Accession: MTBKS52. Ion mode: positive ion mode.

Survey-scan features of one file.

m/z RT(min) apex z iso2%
557.126 5.56 1.0e2 - -
659.151 5.63 2.6e2 - -
719.163 5.64 2.3e2 1 -
599.266 5.64 1.4e2 - -
801.160 5.67 6.6e2 1 16
567.131 5.69 1.8e2 1 -
689.155 5.72 1.3e3 1 9
411.014 5.77 3.9e2 1 -
579.092 5.80 2.6e2 - -
557.127 5.83 6.8e2 1 -
699.139 6.05 3.1e2 1 -
659.154 6.08 1.6e2 1 -
689.156 6.13 3.4e2 1 -
557.125 6.23 1.3e2 1 -
158.962 6.24 1.2e2 - -
689.158 6.28 1.8e2 1 -
689.150 6.29 1.5e2 - -
430.105 6.31 1.6e2 - -
161.134 6.31 9.2e1 - -
399.182 6.32 1.4e2 - -
179.142 6.32 1.2e2 - -
481.285 6.32 1.2e2 - -
669.127 6.33 1.3e2 - -
824.226 6.39 1.3e2 1 -
761.169 6.40 3.4e3 1 13
557.125 6.40 1.5e3 1 9
796.201 6.40 7.6e2 1 13
801.158 6.40 4.4e2 1 -
873.110 6.40 1.8e2 1 -
1579.295 6.40 1.4e2 1 -
547.254 6.40 1.3e2 1 -
778.175 6.40 9.9e1 1 -
729.145 6.46 9.7e1 - -
419.073 6.47 1.0e2 - -
599.260 6.99 1.6e2 - -
497.118 7.03 1.2e2 - -
331.060 7.07 1.2e3 - -
332.070 7.07 3.2e2 1 -
527.119 7.10 5.2e2 1 9
275.185 7.15 1.1e3 - -
710.314 7.15 9.7e2 1 27
351.196 7.15 8.1e2 1 -
293.197 7.15 7.6e2 1 -
713.322 7.15 3.6e2 1 40
195.133 7.15 3.2e2 - -
679.384 7.15 1.6e2 1 -
383.132 7.15 1.4e2 1 -
149.133 7.15 1.3e2 1 -
505.319 7.15 1.3e2 - -
681.364 7.16 1.8e2 1 -
276.195 7.17 2.8e2 - -
527.120 7.30 3.2e2 1 -
528.117 7.30 9.2e1 - -
165.127 7.52 1.4e2 - -
147.119 7.52 9.9e1 - -
307.074 7.58 1.2e2 - -
714.344 7.59 1.0e3 - -
353.210 7.59 8.4e2 - -
295.212 7.59 8.2e2 1 -
715.349 7.59 7.8e2 1 52
277.204 7.59 5.2e2 1 -
685.396 7.59 2.4e2 1 -
149.133 7.59 2.0e2 - -
354.218 7.59 1.9e2 - -
507.335 7.59 1.9e2 1 -
683.414 7.59 1.5e2 - -
213.144 7.59 1.4e2 - -
266.051 7.59 1.1e2 - -
177.126 7.59 1.0e2 1 -
366.137 7.59 9.9e1 - -
195.133 7.59 4.6e2 1 -
719.351 7.59 1.7e2 1 -
385.148 7.59 1.4e2 1 73
366.132 7.59 9.8e1 - -
683.424 7.60 1.3e2 - -
481.289 7.60 1.1e2 - -
301.241 7.60 9.6e1 - -
481.282 7.61 1.1e2 - -
238.060 7.68 1.5e2 - -
482.201 7.69 9.0e2 - -
179.135 7.69 7.6e2 - -
197.148 7.69 2.9e2 - -
180.144 7.69 1.9e2 - -
161.128 7.70 6.1e2 - -
483.206 7.70 4.8e2 1 39
453.251 7.70 2.2e2 - -
485.213 7.70 2.2e2 1 35
269.075 7.70 1.9e2 - -
162.137 7.70 1.3e2 - -
279.082 7.71 1.3e2 - -
602.315 7.92 1.0e2 1 -
257.220 7.93 1.3e2 - -
639.195 7.94 1.4e2 - -
549.266 7.95 8.3e2 1 9
567.279 7.95 4.1e2 1 -
607.265 7.95 2.2e2 - -
638.193 7.95 1.8e2 - -
531.260 7.95 1.7e2 1 -
283.230 7.95 1.0e2 - -
301.240 7.96 2.3e2 - -
158.962 8.23 1.3e2 - -
410.145 9.10 9.1e1 - -
105.074 9.12 2.3e2 1 -
418.199 9.12 1.7e2 - -
474.220 9.12 1.6e2 1 8
121.067 9.12 1.3e2 - -
387.153 9.12 1.7e3 - -
388.162 9.12 5.2e2 1 -
409.139 9.12 3.6e2 1 -
432.212 9.12 3.3e2 1 8
404.187 9.12 3.1e2 1 -
418.202 9.12 1.9e2 - -
790.315 9.12 1.8e2 - -
795.270 9.12 1.7e2 - -
466.194 9.12 1.4e2 - -
267.114 9.12 1.4e2 - -
121.069 9.12 1.3e2 - -
404.184 9.13 2.9e2 1 -
158.963 9.86 9.5e1 - -
337.223 10.21 1.1e2 - -
353.248 10.28 1.7e2 - -
353.252 10.34 3.2e2 - -
699.303 10.34 3.0e2 1 25
659.319 10.34 1.5e2 1 12
730.230 10.34 1.1e2 1 25
694.347 10.35 1.8e2 1 -
659.310 10.35 1.4e2 1 -
497.277 10.35 1.3e2 1 -
476.247 10.47 2.6e2 1 -
518.286 10.51 1.2e3 1 -
704.273 10.61 1.4e2 2 -
367.129 10.61 1.2e2 - -
659.320 10.61 1.1e2 - -
699.302 10.62 1.5e3 1 15
353.246 10.62 1.3e3 1 -
694.347 10.62 7.8e2 1 11
730.230 10.62 3.7e2 1 -
261.212 10.62 2.4e2 - -
705.277 10.62 2.4e2 2 -
335.243 10.62 2.1e2 - -
1375.598 10.62 1.7e2 - -
497.277 10.62 1.6e2 - -
515.289 10.62 1.5e2 1 -
659.313 10.62 1.4e2 1 -
708.358 10.62 1.1e2 1 -
1152.532 10.62 1.0e2 - -
476.243 10.71 1.5e3 1 -
518.282 10.75 3.5e3 1 -
492.241 10.75 1.7e2 - -
452.214 10.76 9.7e1 - -
520.231 10.84 2.5e2 1 -
277.204 10.99 6.3e2 1 -
577.236 11.00 1.9e2 - -
505.224 11.13 1.4e2 1 -
333.226 11.14 4.8e2 1 6
527.203 11.15 1.1e2 1 -
487.219 11.15 1.0e2 - -
291.185 11.22 9.3e1 - -
478.261 11.24 1.1e3 1 5
337.260 11.25 1.1e2 - -
520.299 11.29 2.9e3 1 -
542.283 11.29 1.1e2 - -
579.244 11.31 2.9e2 1 -
353.250 11.37 4.2e2 - -
497.281 11.37 1.4e2 1 12
537.268 11.38 3.8e2 1 -
522.247 11.39 3.5e2 - -
1051.524 11.39 9.8e1 1 -
701.322 11.42 1.8e2 1 -
482.289 11.42 1.3e2 - -
487.213 11.47 1.0e3 1 11
333.226 11.47 5.4e2 1 -
469.204 11.47 5.3e2 1 -
1009.419 11.47 2.3e2 1 -
527.205 11.47 2.3e2 - -
505.225 11.47 1.8e2 - -
1011.433 11.47 1.3e2 1 -
1024.499 11.48 1.5e2 1 -
259.197 11.48 1.1e2 - -
982.456 11.49 6.3e2 1 -
335.242 11.49 3.7e2 1 -
478.253 11.50 3.4e3 1 -
955.496 11.50 2.1e2 1 -
460.255 11.50 1.7e2 1 -
507.236 11.50 1.0e2 - -
997.541 11.52 1.9e2 1 20
521.300 11.55 3.1e3 - -
522.310 11.55 7.2e2 1 -
1056.538 11.55 3.5e2 1 -
542.284 11.55 3.0e2 - -
452.216 11.55 1.8e2 - -
547.262 11.55 1.3e2 - -
548.261 11.55 1.2e2 2 -
412.187 11.55 1.2e2 - -
1039.581 11.56 4.6e2 1 -
635.152 11.59 9.4e1 1 -
579.242 11.60 4.4e2 1 13
560.341 11.62 2.9e2 1 -
243.207 11.62 1.1e2 - -
355.254 11.62 9.2e1 - -
353.245 11.63 1.5e3 - -
537.265 11.63 1.2e3 1 10
1051.526 11.63 7.8e2 1 23
532.312 11.63 4.1e2 1 -
261.212 11.63 3.8e2 - -
546.327 11.63 2.9e2 - -
543.242 11.63 2.6e2 2 -
497.279 11.63 2.5e2 - -
335.242 11.63 2.0e2 - -
544.242 11.63 1.5e2 2 -
515.287 11.63 1.4e2 1 -
800.374 11.63 1.3e2 2 -
568.200 11.63 1.2e2 - -
547.322 11.63 9.8e1 - -
243.202 11.63 9.7e1 - -
354.255 11.64 4.8e2 - -
569.202 11.64 1.1e2 1 58
262.218 11.64 1.0e2 - -
337.259 11.70 1.4e2 - -
522.247 11.79 7.1e2 1 6
279.221 11.80 2.4e2 1 -
454.263 11.83 1.5e2 1 -
496.307 11.89 4.9e2 1 -
507.237 11.90 1.9e2 1 -
471.222 11.90 1.6e2 - -
529.219 11.90 1.0e2 1 -
335.244 11.91 3.5e2 - -
489.228 11.91 3.3e2 1 -
454.263 12.14 9.1e2 1 5
579.251 12.17 3.2e2 - -
597.260 12.18 1.3e2 - -
518.287 12.19 1.3e2 - -
580.254 12.19 1.1e2 - -
496.300 12.20 2.8e3 1 -
498.317 12.20 2.1e2 1 -
522.319 12.27 5.0e2 1 -
480.279 12.50 2.2e2 1 8
522.317 12.55 1.5e3 1 7
337.258 12.94 3.2e2 1 -
546.284 12.99 1.4e2 1 -
895.425 13.02 6.7e2 1 22
711.414 13.02 4.3e2 1 12
873.446 13.02 3.8e2 1 18
466.190 13.02 1.4e2 - -
693.407 13.02 1.3e2 1 -
901.404 13.02 1.1e2 2 -
531.367 13.03 6.1e2 1 11
549.378 13.03 3.3e2 1 -
890.474 13.03 2.7e2 1 19
659.313 13.03 1.9e2 1 11
588.321 13.03 1.6e2 1 -
465.189 13.04 2.3e2 2 -
622.325 13.04 1.1e2 1 -
901.396 13.04 9.8e1 2 -
337.258 13.23 2.0e2 - -
337.255 13.37 1.1e2 - -
353.250 13.38 2.1e2 1 -
473.237 13.50 1.5e2 1 -
539.156 13.50 1.0e2 - -
491.246 13.51 1.8e2 1 -
337.259 13.51 1.5e2 1 -
509.252 13.53 1.5e2 1 -
311.242 13.56 6.7e2 1 4
465.229 13.56 2.8e2 - -
505.221 13.56 2.3e2 - -
539.154 13.56 1.5e2 - -
447.223 13.56 2.2e2 - -
965.456 13.57 9.8e1 1 -
465.234 13.59 2.7e2 - -
417.217 13.66 1.4e2 - -
277.205 13.72 9.7e1 - -
336.313 13.75 1.1e2 - -
524.337 13.80 2.3e2 1 -
352.304 14.11 2.0e2 1 -
374.284 14.14 1.6e2 1 -
335.134 14.15 5.1e2 1 46
279.213 14.16 1.1e3 - -
280.225 14.16 3.6e2 - -
261.212 14.16 1.3e2 1 -
1045.522 14.18 1.1e2 1 55
497.278 14.22 4.3e2 1 -
1094.560 14.22 2.3e2 2 -
385.171 14.22 2.0e2 - -
271.077 14.22 1.9e2 1 -
707.343 14.22 1.6e2 1 -
733.392 14.22 4.1e3 1 12
531.363 14.22 2.9e3 1 10
711.411 14.22 2.1e3 1 12
549.375 14.22 1.4e3 1 9
728.436 14.22 7.6e2 1 16
739.367 14.22 6.4e2 2 -
756.464 14.22 5.5e2 1 14
335.241 14.22 4.9e2 1 -
742.444 14.22 4.9e2 1 16
693.403 14.22 3.2e2 1 16
1443.775 14.22 2.5e2 1 46
741.362 14.22 2.0e2 2 -
806.326 14.22 1.2e2 1 -
738.365 14.22 1.1e2 2 -
811.465 14.22 9.9e1 1 -
729.437 14.23 3.5e2 1 -
667.328 14.23 1.2e2 1 -
384.673 14.24 1.7e2 - -
627.293 14.26 1.0e2 - -
667.336 14.27 1.1e2 - -
384.171 14.27 3.6e2 - -
271.181 14.27 2.7e2 1 -
1193.628 14.27 1.6e2 1 36
767.327 14.27 1.3e2 - -
433.216 14.28 1.4e2 - -
1249.533 14.28 1.4e2 - -
815.319 14.28 9.9e1 - -
813.325 14.29 1.7e2 - -
355.270 14.29 1.2e2 - -
599.365 14.30 4.7e2 - -
263.227 14.30 1.9e2 - -
625.282 14.30 1.8e2 2 -
355.262 14.30 1.2e2 - -
672.376 14.30 1.2e2 - -
600.370 14.31 1.9e3 1 16
617.374 14.31 3.7e2 1 -
633.367 14.31 3.6e2 1 -
583.370 14.31 2.4e2 1 18
616.363 14.31 2.4e2 - -
615.360 14.31 2.4e2 - -
581.354 14.31 1.4e2 1 -
565.367 14.31 9.2e1 1 -
540.155 14.40 1.3e2 - -
511.191 14.41 1.1e2 2 -
311.244 14.43 4.9e2 1 -
465.228 14.44 1.5e3 1 8
965.455 14.44 4.3e2 1 20
539.153 14.44 3.4e2 - -
987.431 14.44 2.2e2 1 23
947.444 14.44 1.1e2 - -
505.219 14.44 6.5e2 - -
270.085 14.44 2.4e2 2 -
483.241 14.44 1.7e2 - -
541.153 14.44 1.6e2 - -
271.085 14.44 1.2e2 - -
447.219 14.45 1.5e3 1 6
1021.363 14.45 1.8e2 1 -
502.188 14.46 9.6e1 2 -
506.225 14.47 1.8e2 - -
763.398 14.54 2.0e2 1 -
541.146 14.54 1.4e2 - -
256.255 14.61 3.3e2 1 -
256.253 14.62 3.4e2 1 -
637.257 14.66 7.2e2 1 -
659.242 14.66 2.0e2 1 -
654.280 14.66 1.2e2 - -
616.365 14.67 1.1e2 - -
617.376 14.67 1.0e2 1 16
529.352 14.68 1.6e2 - -
732.385 14.69 1.4e2 - -
541.165 14.69 1.2e2 - -
507.238 14.76 1.5e2 - -
873.447 14.81 2.2e2 1 16
509.392 14.82 1.0e2 - -
541.170 14.82 1.0e2 - -
505.218 14.83 1.3e2 - -
313.259 14.84 3.3e2 - -
282.267 14.87 3.2e2 - -
354.319 14.97 1.1e2 - -
376.299 14.98 1.7e2 1 -
354.321 14.98 1.1e2 - -
507.237 14.98 2.7e2 1 9
337.150 14.99 5.2e2 1 43
263.229 14.99 1.3e2 - -
829.439 14.99 1.3e2 - -
639.349 15.00 9.7e1 - -
282.267 15.00 9.6e1 1 -
735.407 15.01 6.6e2 - -
713.432 15.08 1.1e2 - -
533.390 15.09 1.4e2 - -
140.996 15.09 9.1e1 - -
141.985 15.09 1.0e2 - -
308.284 15.10 9.8e1 - -
313.262 15.11 1.9e2 - -
100.513 15.13 2.2e2 - -
139.990 15.17 2.1e2 - -
112.018 15.18 4.4e2 - -
111.019 15.20 8.0e2 - -
184.984 15.20 1.3e2 - -
112.521 15.20 1.1e2 - -
591.218 15.23 2.0e2 1 -
829.441 15.25 1.1e2 1 -
589.203 15.26 1.5e2 1 -
111.524 15.28 1.6e2 - -
143.963 15.28 1.2e2 - -
141.986 15.30 1.0e2 - -
592.226 15.31 1.1e2 - -
593.228 15.31 2.8e3 1 10
615.213 15.31 1.3e2 1 -
507.231 15.31 9.5e1 - -
334.295 15.41 1.3e2 - -
141.984 15.43 9.6e1 - -
441.293 15.51 2.6e2 1 8
423.286 15.51 1.5e2 - -
593.233 15.57 2.9e2 - -
